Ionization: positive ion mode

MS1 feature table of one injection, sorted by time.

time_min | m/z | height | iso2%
5.56 | 595.287 | 1.6e1 | -
5.56 | 159.962 | 1.5e1 | -
5.56 | 463.210 | 8.1e0 | -
5.57 | 112.014 | 2.5e1 | -
5.60 | 157.998 | 2.0e1 | -
5.60 | 100.507 | 1.1e1 | -
5.61 | 715.174 | 1.1e1 | -
5.64 | 719.217 | 6.3e1 | -
5.64 | 493.138 | 2.7e1 | -
5.65 | 112.018 | 1.7e1 | -
5.66 | 110.016 | 2.2e1 | -
5.66 | 115.964 | 1.5e1 | -
5.67 | 145.931 | 1.6e1 | -
5.67 | 209.084 | 1.1e1 | -
5.67 | 236.175 | 8.1e0 | -
5.69 | 567.164 | 5.2e1 | -
5.69 | 171.997 | 1.5e1 | -
5.71 | 149.950 | 1.1e1 | -
5.72 | 711.201 | 2.0e1 | -
5.72 | 171.992 | 1.6e1 | -
5.73 | 773.224 | 1.6e1 | -
5.73 | 580.138 | 1.1e1 | -
5.76 | 112.016 | 3.2e1 | -
5.77 | 111.979 | 2.1e1 | -
5.77 | 102.091 | 1.8e1 | -
5.79 | 580.125 | 1.8e1 | -
5.80 | 271.179 | 1.4e1 | -
5.80 | 100.506 | 1.3e1 | -
5.80 | 117.932 | 1.0e1 | -
5.80 | 111.520 | 9.3e0 | -
5.80 | 149.955 | 7.3e0 | -
5.83 | 128.952 | 5.9e1 | -
5.83 | 388.142 | 9.1e0 | -
5.85 | 102.088 | 1.7e1 | -
5.87 | 112.015 | 3.0e1 | -
5.88 | 182.982 | 1.4e1 | -
5.88 | 169.977 | 1.0e1 | -
5.89 | 112.957 | 1.5e1 | -
5.89 | 171.988 | 8.1e0 | -
5.89 | 237.959 | 3.4e1 | -
5.90 | 237.954 | 4.4e1 | -
5.90 | 100.508 | 1.6e1 | -
5.90 | 200.997 | 9.0e0 | -
5.90 | 250.986 | 8.1e0 | -
5.92 | 128.950 | 5.3e1 | -
5.93 | 527.148 | 1.4e1 | -
5.93 | 184.986 | 9.2e0 | -
5.94 | 1464.204 | 4.1e1 | -
5.94 | 159.961 | 1.4e1 | -
5.94 | 258.881 | 8.2e0 | -
5.94 | 111.514 | 8.1e0 | -
5.95 | 110.016 | 1.8e1 | -
6.00 | 102.092 | 1.6e1 | -
6.00 | 115.962 | 1.6e1 | -
6.03 | 112.964 | 1.4e1 | -
6.05 | 775.203 | 2.0e1 | -
6.05 | 158.001 | 1.7e1 | -
6.05 | 111.518 | 1.4e1 | -
6.06 | 182.976 | 1.7e1 | -
6.06 | 145.933 | 1.6e1 | -
6.07 | 186.953 | 3.9e1 | -
6.07 | 142.983 | 7.9e0 | -
6.08 | 169.974 | 1.8e1 | -
6.12 | 331.084 | 1.5e1 | -
6.13 | 128.952 | 5.8e1 | -
6.13 | 155.000 | 2.3e1 | -
6.14 | 128.950 | 5.4e1 | -
6.15 | 102.089 | 1.6e1 | -
6.17 | 115.967 | 2.1e1 | -
6.17 | 117.957 | 1.1e1 | -
6.21 | 186.955 | 4.3e1 | -
6.21 | 156.969 | 1.2e1 | -
6.22 | 100.508 | 1.5e1 | -
6.22 | 157.999 | 1.4e1 | -
6.22 | 823.332 | 1.1e1 | -
6.23 | 557.153 | 2.9e1 | -
6.23 | 115.969 | 1.9e1 | -
6.24 | 557.175 | 2.4e1 | -
6.24 | 185.987 | 9.0e0 | -
6.25 | 110.018 | 2.5e1 | -
6.27 | 111.983 | 2.7e1 | -
6.27 | 111.514 | 1.2e1 | -
6.28 | 689.201 | 4.2e1 | -
6.30 | 171.988 | 1.4e1 | -
6.31 | 430.126 | 5.7e1 | -
6.31 | 156.970 | 1.4e1 | -
6.32 | 179.141 | 3.3e1 | -
6.33 | 669.181 | 2.7e1 | -
6.34 | 669.168 | 2.7e1 | -
6.34 | 139.986 | 1.1e1 | -
6.35 | 186.956 | 4.6e1 | -
6.37 | 110.014 | 2.3e1 | -
6.37 | 241.876 | 1.4e1 | -
6.37 | 100.506 | 1.3e1 | -
6.38 | 112.964 | 1.6e1 | -
6.39 | 112.014 | 2.9e1 | -
6.40 | 177.054 | 2.6e1 | -
6.40 | 158.006 | 2.0e1 | -
6.40 | 418.082 | 7.1e0 | -
6.41 | 110.018 | 2.2e1 | -
6.41 | 117.937 | 1.2e1 | -
6.43 | 115.964 | 2.0e1 | -
6.43 | 177.128 | 1.0e1 | -
6.44 | 241.886 | 1.2e1 | -
6.44 | 236.943 | 1.0e1 | -
6.45 | 130.011 | 1.0e1 | -
6.46 | 102.011 | 7.8e0 | -
6.48 | 405.110 | 1.2e1 | -
6.48 | 149.956 | 1.0e1 | -
6.49 | 110.015 | 2.4e1 | -
6.49 | 100.509 | 1.5e1 | -
6.49 | 137.981 | 7.1e0 | -
6.50 | 159.965 | 1.7e1 | -
6.51 | 128.952 | 6.4e1 | -
6.51 | 115.966 | 1.8e1 | -
6.51 | 156.961 | 1.4e1 | -
6.52 | 111.517 | 1.0e1 | -
6.53 | 111.981 | 2.5e1 | -
6.53 | 241.888 | 1.2e1 | -
6.54 | 110.018 | 2.7e1 | -
6.54 | 171.990 | 2.0e1 | -
6.54 | 117.935 | 1.1e1 | -
6.55 | 115.962 | 1.7e1 | -
6.56 | 139.023 | 8.1e0 | -
6.57 | 154.995 | 2.3e1 | -
6.57 | 139.985 | 1.1e1 | -
6.59 | 169.979 | 1.9e1 | -
6.59 | 114.969 | 1.1e1 | -
6.60 | 236.937 | 1.3e1 | -
6.61 | 301.250 | 7.1e0 | -
6.62 | 186.953 | 4.3e1 | -
6.62 | 139.989 | 1.9e1 | -
6.64 | 143.957 | 1.4e1 | -
6.65 | 158.003 | 2.2e1 | -
6.65 | 100.508 | 1.9e1 | -
6.65 | 111.518 | 1.2e1 | -
6.66 | 114.969 | 1.6e1 | -
6.67 | 182.978 | 1.6e1 | -
6.69 | 145.927 | 1.3e1 | -
6.71 | 112.016 | 3.2e1 | -
6.72 | 141.002 | 1.0e1 | -
6.72 | 112.971 | 9.6e0 | -
6.72 | 149.953 | 9.1e0 | -
6.74 | 111.980 | 2.1e1 | -
6.75 | 102.089 | 1.4e1 | -
6.76 | 159.963 | 1.5e1 | -
6.78 | 467.267 | 7.1e0 | -
6.80 | 115.965 | 1.8e1 | -
6.80 | 182.984 | 1.7e1 | -
6.80 | 100.506 | 1.6e1 | -
6.80 | 117.961 | 9.1e0 | -
6.81 | 171.992 | 1.8e1 | -
6.82 | 169.975 | 2.0e1 | -
6.82 | 154.994 | 2.2e1 | -
6.83 | 112.962 | 1.7e1 | -
6.87 | 112.517 | 8.1e0 | -
6.88 | 186.957 | 4.9e1 | -
6.89 | 102.092 | 1.6e1 | -
6.91 | 303.881 | 1.1e1 | -
6.93 | 130.004 | 1.0e1 | -
6.93 | 110.016 | 2.8e1 | -
6.93 | 171.989 | 1.2e1 | -
6.94 | 158.003 | 2.0e1 | -
6.95 | 111.982 | 2.6e1 | -
6.95 | 201.007 | 1.2e1 | -
6.97 | 154.992 | 1.9e1 | -
6.98 | 111.521 | 9.1e0 | -
6.98 | 186.960 | 5.9e1 | -
6.99 | 130.965 | 6.1e1 | -
6.99 | 102.012 | 8.1e0 | -
7.02 | 182.991 | 1.5e1 | -
7.04 | 156.990 | 7.2e0 | -
7.06 | 117.936 | 1.1e1 | -
7.07 | 186.956 | 4.2e1 | -
7.07 | 102.088 | 1.5e1 | -
7.07 | 171.989 | 1.5e1 | -
7.08 | 143.959 | 1.1e1 | -
7.09 | 169.982 | 1.9e1 | -
7.09 | 714.082 | 1.5e1 | -
7.09 | 645.298 | 1.2e1 | -
7.10 | 186.958 | 4.6e1 | -
7.11 | 154.993 | 2.1e1 | -
7.11 | 137.988 | 1.1e1 | -
7.12 | 171.999 | 1.2e1 | -
7.13 | 117.932 | 1.1e1 | -
7.14 | 266.056 | 5.8e1 | -
7.15 | 374.289 | 4.8e1 | -
7.15 | 167.143 | 1.5e1 | -
7.15 | 114.972 | 1.0e1 | -
7.15 | 149.128 | 5.1e1 | -
7.15 | 301.071 | 5.0e1 | -
7.15 | 360.274 | 4.4e1 | -
7.15 | 307.088 | 3.8e1 | -
7.15 | 177.126 | 3.2e1 | -
7.15 | 505.347 | 2.2e1 | -
7.15 | 681.429 | 2.1e1 | -
7.15 | 382.149 | 1.8e1 | -
7.16 | 149.132 | 5.4e1 | -
7.16 | 133.102 | 1.7e1 | -
7.16 | 145.932 | 1.6e1 | -
7.16 | 111.517 | 1.1e1 | -
7.19 | 102.093 | 1.8e1 | -
7.19 | 201.005 | 1.1e1 | -
7.20 | 169.977 | 1.9e1 | -
7.20 | 557.160 | 1.8e1 | -
7.20 | 156.966 | 8.9e0 | -
7.21 | 111.520 | 9.1e0 | -
7.25 | 111.986 | 3.2e1 | -
7.25 | 158.000 | 1.8e1 | -
7.26 | 130.007 | 1.5e1 | -
7.26 | 114.976 | 1.2e1 | -
7.26 | 159.960 | 9.7e0 | -
7.27 | 110.018 | 2.7e1 | -
7.28 | 184.976 | 1.2e1 | -
7.30 | 169.982 | 1.8e1 | -
7.30 | 102.090 | 1.7e1 | -
7.30 | 143.957 | 1.5e1 | -
7.30 | 236.934 | 8.1e0 | -
7.31 | 139.985 | 2.0e1 | -
7.32 | 112.964 | 1.7e1 | -
7.32 | 241.884 | 1.2e1 | -
7.32 | 102.017 | 7.5e0 | -
7.33 | 182.983 | 1.4e1 | -
7.34 | 467.278 | 9.1e0 | -
7.36 | 100.013 | 1.3e1 | -
7.37 | 153.962 | 8.6e0 | -
7.37 | 112.520 | 7.1e0 | -
7.37 | 145.934 | 1.9e1 | -
7.37 | 184.986 | 8.6e0 | -
7.38 | 159.967 | 1.4e1 | -
7.39 | 112.016 | 3.9e1 | -
7.39 | 113.012 | 1.0e1 | -
7.40 | 114.972 | 1.6e1 | -
7.40 | 176.968 | 9.1e0 | -
7.40 | 127.045 | 8.2e0 | -
7.42 | 115.966 | 2.0e1 | -
7.42 | 171.989 | 1.8e1 | -
7.42 | 112.953 | 1.8e1 | -
7.42 | 241.889 | 1.5e1 | -
7.44 | 467.274 | 1.4e1 | -
7.45 | 143.959 | 1.6e1 | -
7.47 | 258.875 | 9.1e0 | -
7.47 | 130.010 | 8.1e0 | -
7.47 | 186.957 | 4.7e1 | -
7.47 | 142.960 | 1.2e1 | -
7.49 | 111.984 | 2.7e1 | -
7.50 | 100.506 | 1.8e1 | -
7.52 | 156.964 | 1.4e1 | -
7.53 | 147.115 | 2.6e1 | -
7.53 | 171.995 | 1.5e1 | -
7.56 | 467.274 | 1.4e1 | -
7.56 | 449.256 | 9.1e0 | -
7.56 | 123.114 | 7.6e0 | -
7.57 | 107.077 | 7.1e0 | -
7.58 | 354.236 | 5.5e1 | -
7.58 | 159.117 | 4.5e1 | -
7.58 | 267.064 | 4.1e1 | -
7.58 | 507.364 | 2.6e1 | -
7.58 | 171.102 | 1.4e1 | -
7.58 | 363.290 | 1.2e1 | -
7.58 | 384.157 | 1.2e1 | -
7.58 | 251.065 | 1.0e1 | -
7.58 | 376.305 | 4.7e1 | -
7.58 | 489.357 | 1.4e1 | -
7.59 | 389.166 | 2.8e1 | -
7.59 | 348.275 | 2.4e1 | -
7.59 | 130.007 | 9.1e0 | -
7.61 | 145.935 | 1.6e1 | -
7.61 | 157.997 | 1.4e1 | -
7.62 | 114.969 | 1.0e1 | -
7.64 | 201.008 | 1.1e1 | -
7.66 | 143.962 | 1.1e1 | -
7.66 | 137.981 | 7.1e0 | -
7.67 | 280.093 | 1.9e1 | -
7.68 | 485.247 | 4.5e1 | -
7.69 | 162.137 | 4.1e1 | -
7.69 | 119.086 | 3.1e1 | -
7.69 | 121.100 | 2.1e1 | -
7.69 | 112.518 | 7.1e0 | -
7.69 | 133.102 | 3.1e1 | -
7.69 | 453.284 | 2.3e1 | -
7.69 | 169.979 | 1.5e1 | -
7.70 | 273.084 | 3.1e1 | -
7.70 | 135.113 | 2.8e1 | -
7.70 | 536.141 | 1.4e1 | -
7.70 | 123.077 | 9.2e0 | -
7.70 | 114.965 | 8.1e0 | -
7.71 | 270.083 | 2.0e1 | -
7.73 | 169.974 | 2.0e1 | -
7.74 | 145.931 | 1.9e1 | -
7.75 | 102.092 | 1.6e1 | -
7.76 | 128.953 | 6.3e1 | -
7.76 | 111.520 | 1.2e1 | -
7.77 | 154.993 | 2.3e1 | -
7.78 | 159.966 | 1.6e1 | -
7.78 | 201.002 | 1.3e1 | -
7.78 | 102.013 | 9.1e0 | -
7.79 | 258.892 | 1.1e1 | -
7.80 | 186.958 | 4.6e1 | -
7.80 | 102.097 | 1.1e1 | -
7.80 | 139.986 | 2.3e1 | -
7.82 | 117.959 | 1.1e1 | -
7.83 | 128.952 | 6.1e1 | -
7.83 | 110.018 | 2.5e1 | -
7.83 | 143.954 | 1.4e1 | -
7.83 | 112.517 | 1.0e1 | -
7.84 | 186.963 | 3.8e1 | -
7.84 | 171.992 | 2.0e1 | -
7.86 | 449.265 | 1.1e1 | -
7.86 | 117.932 | 7.1e0 | -
7.87 | 169.981 | 2.1e1 | -
7.87 | 111.516 | 1.7e1 | -
7.87 | 114.968 | 1.3e1 | -
7.87 | 143.959 | 1.1e1 | -
7.89 | 115.963 | 2.4e1 | -
7.90 | 241.885 | 1.6e1 | -
7.91 | 139.991 | 1.8e1 | -
7.91 | 112.966 | 1.2e1 | -
7.92 | 130.968 | 5.9e1 | -
7.93 | 154.988 | 1.6e1 | -
7.93 | 680.262 | 8.1e0 | -
7.94 | 186.956 | 5.1e1 | -
7.94 | 567.306 | 3.7e1 | -
7.95 | 301.256 | 2.7e1 | -
7.95 | 110.520 | 9.1e0 | -
7.95 | 113.018 | 8.1e0 | -
7.96 | 157.997 | 2.0e1 | -
7.96 | 449.270 | 1.6e1 | -
7.97 | 182.978 | 2.0e1 | -
7.97 | 159.966 | 1.4e1 | -
7.97 | 449.260 | 1.3e1 | -
7.97 | 299.233 | 1.2e1 | -
7.98 | 485.281 | 1.6e1 | -
8.00 | 111.982 | 3.1e1 | -
8.04 | 184.984 | 1.2e1 | -
8.07 | 158.007 | 2.0e1 | -
8.07 | 303.892 | 7.1e0 | -
8.08 | 156.964 | 1.3e1 | -
8.08 | 102.094 | 1.2e1 | -
8.09 | 117.964 | 9.1e0 | -
8.11 | 130.966 | 5.9e1 | -
8.12 | 115.966 | 2.5e1 | -
8.12 | 145.930 | 1.7e1 | -
8.13 | 102.091 | 1.2e1 | -
8.13 | 100.013 | 9.0e0 | -
8.18 | 112.958 | 1.7e1 | -
8.18 | 182.977 | 1.5e1 | -
8.19 | 112.962 | 1.8e1 | -
8.19 | 159.962 | 1.1e1 | -
8.19 | 241.882 | 1.8e1 | -
8.20 | 112.516 | 1.0e1 | -
8.21 | 139.989 | 2.0e1 | -
8.21 | 101.509 | 8.1e0 | -
8.22 | 102.092 | 1.7e1 | -
8.22 | 114.970 | 1.5e1 | -
8.22 | 111.518 | 1.3e1 | -
8.22 | 183.000 | 8.4e0 | -
8.23 | 449.271 | 1.9e1 | -
8.23 | 126.956 | 7.1e0 | -
8.24 | 115.967 | 2.1e1 | -
8.24 | 145.930 | 1.5e1 | -
8.27 | 140.994 | 8.1e0 | -
8.28 | 228.198 | 3.3e1 | -
8.28 | 154.996 | 3.0e1 | -
8.29 | 169.975 | 1.5e1 | -
8.29 | 142.967 | 1.1e1 | -
8.30 | 114.970 | 1.3e1 | -
8.31 | 182.980 | 2.2e1 | -
8.33 | 184.984 | 1.6e1 | -
8.33 | 171.991 | 1.3e1 | -
8.34 | 111.981 | 2.6e1 | -
8.34 | 157.999 | 1.8e1 | -
8.34 | 303.880 | 1.0e1 | -
8.35 | 156.969 | 1.2e1 | -
8.35 | 130.005 | 1.1e1 | -
8.38 | 186.956 | 5.4e1 | -
8.38 | 169.977 | 2.7e1 | -
8.38 | 113.018 | 7.1e0 | -
8.39 | 468.280 | 8.1e0 | -
8.41 | 115.962 | 2.0e1 | -
8.42 | 159.963 | 1.9e1 | -
8.44 | 140.991 | 9.9e0 | -
8.45 | 154.993 | 2.6e1 | -
8.45 | 156.969 | 1.7e1 | -
8.46 | 112.961 | 2.0e1 | -
8.46 | 182.982 | 2.0e1 | -
8.46 | 117.939 | 1.1e1 | -
8.47 | 497.307 | 8.1e0 | -
8.47 | 147.968 | 7.1e0 | -
8.48 | 115.964 | 3.0e1 | -
8.49 | 171.992 | 1.4e1 | -
8.50 | 137.982 | 7.1e0 | -
8.52 | 111.520 | 1.6e1 | -
8.53 | 186.959 | 5.1e1 | -
8.54 | 140.983 | 1.0e1 | -
8.55 | 143.960 | 1.4e1 | -
8.55 | 138.983 | 7.6e0 | -
8.56 | 236.938 | 8.1e0 | -
8.57 | 171.996 | 2.1e1 | -
8.57 | 149.960 | 9.1e0 | -
